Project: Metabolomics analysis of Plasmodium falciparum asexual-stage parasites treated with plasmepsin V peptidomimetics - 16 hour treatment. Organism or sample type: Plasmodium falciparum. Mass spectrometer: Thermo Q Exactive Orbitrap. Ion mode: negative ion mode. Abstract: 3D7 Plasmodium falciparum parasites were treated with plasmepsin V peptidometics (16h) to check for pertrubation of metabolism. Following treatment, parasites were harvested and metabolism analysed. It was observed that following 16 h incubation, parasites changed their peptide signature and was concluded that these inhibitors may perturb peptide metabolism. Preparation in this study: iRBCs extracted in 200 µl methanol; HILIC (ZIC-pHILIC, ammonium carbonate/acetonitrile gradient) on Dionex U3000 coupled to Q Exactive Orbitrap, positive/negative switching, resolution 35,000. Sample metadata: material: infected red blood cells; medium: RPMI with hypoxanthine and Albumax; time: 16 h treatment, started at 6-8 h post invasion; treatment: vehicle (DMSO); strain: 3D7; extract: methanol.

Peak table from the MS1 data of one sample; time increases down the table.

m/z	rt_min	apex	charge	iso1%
984.176	3.22	7.4e4	-	-
486.855	3.22	7.2e4	-	-
515.850	3.24	1.4e5	-	-
146.980	3.24	1.2e5	-	-
535.311	3.24	1.1e5	-	-
1056.654	3.24	9.3e4	-	-
845.228	3.24	6.5e4	-	-
860.049	3.26	1.8e5	-	-
123.902	3.26	1.3e5	-	-
716.789	3.26	1.1e5	-	-
866.720	3.26	1.1e5	-	-
100.998	3.26	6.9e4	-	-
724.774	3.26	6.9e4	-	-
206.987	3.26	6.7e4	-	-
348.888	3.27	2.3e5	-	-
303.909	3.27	1.3e5	-	-
663.807	3.27	1.1e5	-	-
495.841	3.27	1.0e5	-	-
188.916	3.27	1.0e5	-	-
294.938	3.27	8.4e4	-	-
702.793	3.27	7.4e4	-	-
783.465	3.27	7.1e4	-	-
100.993	3.27	6.4e4	-	-
580.314	3.29	1.0e5	-	-
719.095	3.29	8.7e4	-	-
932.692	3.29	5.9e4	-	-
141.982	3.30	8.3e4	-	-
379.890	3.30	7.6e4	-	-
621.816	3.32	1.8e5	-	-
473.859	3.32	1.6e5	-	-
188.925	3.32	1.5e5	-	-
966.013	3.32	1.0e5	-	-
122.977	3.32	1.0e5	-	-
524.868	3.32	8.2e4	-	-
1037.656	3.32	6.7e4	-	-
898.209	3.32	6.6e4	-	-
904.763	3.32	6.2e4	-	-
966.347	3.32	5.9e4	-	-
169.098	3.34	1.2e5	-	-
739.259	3.34	1.0e5	-	-
666.782	3.34	7.6e4	-	-
100.998	3.34	7.1e4	-	-
1071.975	3.35	1.1e5	-	-
800.772	3.35	1.0e5	-	-
122.958	3.35	8.5e4	-	-
641.825	3.35	7.1e4	-	-
648.119	3.37	1.1e5	-	-
101.061	3.37	9.1e4	-	-
91.639	3.37	8.8e4	-	-
560.818	3.37	8.7e4	-	-
100.979	3.37	7.7e4	-	-
188.963	3.37	7.5e4	-	-
661.452	3.37	7.1e4	-	-
878.212	3.37	7.0e4	-	-
390.379	3.37	6.2e4	-	-
613.299	3.38	1.2e5	-	-
548.825	3.38	7.2e4	-	-
948.727	3.38	6.5e4	-	-
860.383	3.38	6.0e4	-	-
122.000	3.40	1.1e5	-	-
325.904	3.40	9.7e4	-	-
630.835	3.40	9.0e4	-	-
125.900	3.40	8.9e4	-	-
143.035	3.40	6.3e4	-	-
707.771	3.42	1.3e5	-	-
746.758	3.42	9.6e4	-	-
855.726	3.42	9.0e4	-	-
694.809	3.42	8.7e4	-	-
817.399	3.42	7.0e4	-	-
238.108	3.42	6.0e4	-	-
979.346	3.42	5.9e4	-	-
122.958	3.45	8.5e4	-	-
94.981	3.46	2.4e5	-	-
188.916	3.51	6.3e4	-	-
116.929	3.53	3.6e5	-	-
777.559	3.53	1.6e5	-	-
318.159	3.53	9.8e4	-	-
325.167	3.54	3.6e5	-	-
489.304	3.54	3.3e5	-	-
488.309	3.54	3.3e5	-	-
679.506	3.54	1.9e5	-	-
523.875	3.54	1.8e5	2	72
751.532	3.54	1.4e5	-	-
750.524	3.54	1.3e5	-	-
360.739	3.56	2.3e5	2	43
93.063	3.56	1.7e5	-	-
878.492	3.56	1.5e5	-	-
853.483	3.56	1.3e5	-	-
536.883	3.56	1.0e5	-	-
1011.765	3.59	3.5e5	1	62
799.545	3.59	2.9e5	1	43
793.505	3.59	2.7e5	1	70
767.489	3.59	2.5e5	-	-
879.501	3.59	2.5e5	1	86
714.480	3.59	2.4e5	-	-
1009.751	3.59	2.3e5	-	-
1000.476	3.59	2.2e5	-	-
596.472	3.59	2.1e5	-	-
715.475	3.59	2.1e5	-	-
568.264	3.59	1.9e5	1	52
